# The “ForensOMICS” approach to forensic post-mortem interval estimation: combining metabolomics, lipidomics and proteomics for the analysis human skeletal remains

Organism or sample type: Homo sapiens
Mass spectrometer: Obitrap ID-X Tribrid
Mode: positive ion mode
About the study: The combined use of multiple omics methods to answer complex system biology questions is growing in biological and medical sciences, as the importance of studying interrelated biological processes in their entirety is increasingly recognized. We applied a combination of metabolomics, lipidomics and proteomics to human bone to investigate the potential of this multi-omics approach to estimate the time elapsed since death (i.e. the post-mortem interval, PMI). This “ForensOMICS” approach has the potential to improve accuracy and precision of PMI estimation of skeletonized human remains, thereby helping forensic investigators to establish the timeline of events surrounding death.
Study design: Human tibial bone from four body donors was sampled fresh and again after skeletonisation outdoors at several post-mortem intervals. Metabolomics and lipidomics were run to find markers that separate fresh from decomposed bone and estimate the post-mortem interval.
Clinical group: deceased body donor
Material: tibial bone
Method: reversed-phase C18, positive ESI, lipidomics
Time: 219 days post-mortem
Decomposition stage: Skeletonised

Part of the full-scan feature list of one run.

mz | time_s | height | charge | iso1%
960.8934 | 856 | 6.5e5 | 1 | 78
874.8842 | 856 | 5.8e5 | - | -
846.8617 | 856 | 5.6e5 | 1 | 53
1009.7423 | 856 | 2.9e5 | - | -
988.9216 | 856 | 2.5e5 | 1 | 49
833.6374 | 856 | 2.3e5 | - | -
855.8508 | 856 | 2.2e5 | - | -
429.3187 | 856 | 2.2e5 | - | -
810.7110 | 856 | 1.8e5 | - | -
934.8777 | 857 | 5.4e5 | - | -
935.8813 | 859 | 3.9e5 | 1 | 92
987.9125 | 860 | 2.2e5 | - | -
1141.0369 | 860 | 1.7e5 | 1 | 85
656.4536 | 860 | 1.6e5 | 3 | 71
1099.0192 | 862 | 2.7e5 | - | -
912.9088 | 864 | 7.0e5 | 1 | 65
1097.0126 | 864 | 6.8e5 | 1 | 88
924.7455 | 864 | 3.9e5 | 1 | 55
430.3806 | 864 | 2.7e5 | - | -
431.3844 | 864 | 1.8e5 | - | -
952.7771 | 864 | 1.7e5 | 1 | 63
938.9244 | 864 | 2.1e5 | - | -
948.8937 | 864 | 1.7e5 | - | -
1127.0594 | 867 | 6.0e5 | 1 | 76
886.8934 | 867 | 4.2e5 | 1 | 63
922.8775 | 867 | 2.5e5 | - | -
734.7528 | 870 | 1.8e5 | - | -
736.6743 | 871 | 1.7e5 | 1 | 59
708.7373 | 873 | 3.4e5 | 1 | 51
931.8798 | 875 | 1.9e5 | 1 | 64
954.9496 | 877 | 5.1e5 | 1 | 43
682.7215 | 878 | 2.3e5 | 1 | 58
909.8974 | 878 | 1.6e5 | - | -
750.6901 | 879 | 3.8e5 | 1 | 45
883.8823 | 880 | 2.1e5 | - | -
946.1518 | 881 | 2.5e5 | - | -
874.8933 | 883 | 5.1e5 | - | -
988.9249 | 883 | 2.9e5 | 1 | 70
962.9090 | 885 | 2.8e5 | 1 | 71
875.8965 | 885 | 3.0e5 | 1 | 28
936.8934 | 885 | 2.9e5 | 1 | 71
914.9243 | 891 | 5.1e5 | 1 | 62
876.7995 | 896 | 1.8e5 | - | -
